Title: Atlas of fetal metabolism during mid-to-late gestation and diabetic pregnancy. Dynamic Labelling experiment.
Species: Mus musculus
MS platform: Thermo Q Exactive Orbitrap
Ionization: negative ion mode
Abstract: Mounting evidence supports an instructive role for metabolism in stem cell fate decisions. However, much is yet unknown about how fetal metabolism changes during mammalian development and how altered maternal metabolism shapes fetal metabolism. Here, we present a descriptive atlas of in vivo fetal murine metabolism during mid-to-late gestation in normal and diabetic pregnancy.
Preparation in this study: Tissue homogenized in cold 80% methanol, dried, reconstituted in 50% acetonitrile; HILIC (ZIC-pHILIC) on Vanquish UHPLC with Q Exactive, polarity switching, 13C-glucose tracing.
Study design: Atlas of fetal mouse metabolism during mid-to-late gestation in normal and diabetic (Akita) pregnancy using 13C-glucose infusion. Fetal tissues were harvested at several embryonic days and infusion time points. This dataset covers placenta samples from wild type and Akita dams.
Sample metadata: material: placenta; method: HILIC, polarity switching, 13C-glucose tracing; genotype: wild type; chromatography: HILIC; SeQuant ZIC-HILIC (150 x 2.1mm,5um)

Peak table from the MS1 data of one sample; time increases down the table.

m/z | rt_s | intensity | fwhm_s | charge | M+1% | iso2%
342.043 | 763 | 3.5e5 | 16 | 1 | 19 | -
240.050 | 763 | 2.9e5 | 16 | - | - | -
364.025 | 763 | 1.8e5 | 16 | - | - | -
216.050 | 763 | 1.8e5 | 16 | - | - | -
145.097 | 776 | 9.2e6 | 17 | 1 | 6 | -
313.185 | 776 | 1.5e6 | 23 | 1 | 12 | 1
185.089 | 776 | 3.4e5 | 26 | 1 | 7 | -
291.054 | 776 | 2.3e5 | 23 | 1 | 7 | -
357.026 | 776 | 2.2e5 | 26 | 1 | 9 | -
319.062 | 776 | 1.8e5 | 20 | - | - | -
172.957 | 790 | 5.4e5 | 376 | - | - | -
173.103 | 812 | 3.2e6 | 23 | 1 | 8 | 1
131.081 | 812 | 1.2e6 | 23 | 1 | 6 | -
195.085 | 812 | 4.3e5 | 23 | 1 | 9 | -
154.946 | 812 | 3.8e5 | 380 | - | - | -
178.058 | 812 | 2.8e5 | 23 | 1 | 7 | -
235.078 | 812 | 1.8e5 | 23 | 1 | 7 | -
94.979 | 832 | 2.0e6 | 145 | - | - | -
94.992 | 855 | 4.9e5 | 132 | - | - | -
187.119 | 872 | 8.5e5 | 20 | 1 | 7 | -
94.992 | 892 | 6.2e5 | 37 | - | - | -
94.992 | 922 | 7.1e5 | 30 | - | - | -
94.979 | 928 | 1.8e6 | 20 | - | - | -
94.979 | 989 | 1.8e6 | 23 | - | - | -
94.992 | 1015 | 1.1e6 | 93 | - | - | -
94.992 | 1041 | 1.2e6 | 26 | - | - | -
94.992 | 1054 | 1.2e6 | 13 | - | - | -
94.992 | 1103 | 1.3e6 | 49 | - | - | -
94.992 | 1146 | 1.5e6 | 49 | - | - | -
328.924 | 1146 | 2.9e5 | 406 | - | - | -
254.918 | 1156 | 2.5e5 | 483 | - | - | -
314.885 | 1165 | 1.8e5 | 473 | - | - | -
94.992 | 1169 | 1.5e6 | 16 | - | - | -
94.979 | 1205 | 1.8e6 | 26 | - | - | -
94.992 | 1205 | 1.6e6 | 36 | - | - | -
120.971 | 1221 | 3.5e5 | 435 | - | - | -
94.992 | 1234 | 1.6e6 | 29 | - | - | -
94.992 | 1257 | 1.7e6 | 39 | - | - | -
94.992 | 1309 | 1.7e6 | 59 | - | - | -
250.947 | 1309 | 3.1e5 | 410 | - | - | -
172.969 | 1309 | 2.8e5 | 416 | - | - | -
154.958 | 1312 | 4.9e5 | 416 | - | - | -
94.979 | 1371 | 2.1e6 | 62 | - | - | -
109.039 | 1374 | 1.0e6 | 163 | - | - | -
83.024 | 1374 | 8.3e5 | 114 | - | - | -
612.794 | 1374 | 3.7e5 | 16 | - | - | -
98.023 | 1374 | 3.5e5 | 140 | - | - | -
122.035 | 1374 | 3.4e5 | 134 | - | - | -
347.884 | 1374 | 3.4e5 | 16 | - | - | -
132.055 | 1374 | 3.4e5 | 271 | - | - | -
367.881 | 1374 | 3.2e5 | 16 | - | - | -
148.050 | 1374 | 3.0e5 | 163 | 1 | 6 | -
91.029 | 1374 | 3.0e5 | 137 | - | - | -
134.035 | 1374 | 3.0e5 | 140 | - | - | -
136.050 | 1374 | 2.7e5 | 140 | 1 | 6 | 7
506.830 | 1374 | 2.7e5 | 16 | - | - | -
824.723 | 1374 | 2.4e5 | 13 | - | - | -
125.034 | 1374 | 2.3e5 | 131 | - | - | -
107.035 | 1374 | 2.3e5 | 281 | - | - | -
105.044 | 1374 | 2.2e5 | 206 | - | - | -
107.024 | 1374 | 2.2e5 | 137 | - | - | -
86.023 | 1374 | 2.1e5 | 114 | - | - | -
82.028 | 1374 | 2.1e5 | 134 | - | - | -
111.019 | 1374 | 1.9e5 | 127 | - | - | -
121.039 | 1374 | 1.9e5 | 137 | - | - | -
137.034 | 1374 | 1.9e5 | 121 | - | - | -
122.966 | 1378 | 2.0e6 | 60 | - | - | -
106.040 | 1378 | 1.7e6 | 225 | 1 | 5 | 2
170.995 | 1378 | 4.4e5 | 16 | - | - | -
297.152 | 1378 | 3.1e5 | 10 | - | - | -
94.979 | 1381 | 1.4e7 | 10 | - | - | -
283.263 | 1381 | 1.0e7 | 13 | 1 | 19 | 2
255.232 | 1381 | 4.6e6 | 13 | 1 | 17 | 1
76.969 | 1381 | 3.0e6 | 13 | - | - | -
325.183 | 1381 | 2.4e6 | 13 | - | - | -
311.168 | 1381 | 1.6e6 | 13 | 1 | 18 | -
235.120 | 1381 | 1.5e6 | 13 | 1 | 14 | -
172.957 | 1381 | 7.3e5 | 13 | - | - | -
95.979 | 1381 | 7.1e5 | 13 | 1 | 15 | -
339.199 | 1381 | 5.7e5 | 10 | - | - | -
154.958 | 1381 | 5.6e5 | 16 | - | - | -
96.976 | 1381 | 5.0e5 | 13 | - | - | -
154.946 | 1381 | 5.0e5 | 13 | - | - | -
206.046 | 1381 | 4.5e5 | 30 | 1 | 6 | -
136.941 | 1381 | 3.6e5 | 16 | - | - | -
250.947 | 1381 | 3.5e5 | 16 | - | - | -
172.969 | 1381 | 3.4e5 | 16 | - | - | -
281.248 | 1381 | 2.9e5 | 10 | 1 | 17 | -
134.972 | 1381 | 2.7e5 | 13 | - | - | -
254.918 | 1381 | 2.5e5 | 16 | - | - | -
221.154 | 1381 | 2.5e5 | 13 | - | - | -
292.191 | 1381 | 1.9e5 | 10 | 1 | 20 | -
194.951 | 1381 | 1.8e5 | 16 | - | - | -
135.944 | 1384 | 2.5e6 | 13 | 1 | 3 | 38
170.117 | 1384 | 2.1e5 | 16 | - | - | -
109.941 | 1384 | 1.8e5 | 16 | - | - | -
205.159 | 1387 | 4.8e5 | 13 | 1 | 16 | -
336.326 | 1387 | 3.9e5 | 13 | 1 | 24 | -
122.966 | 1476 | 1.5e6 | 51 | - | - | -
96.987 | 1672 | 2.9e5 | 137 | - | - | -
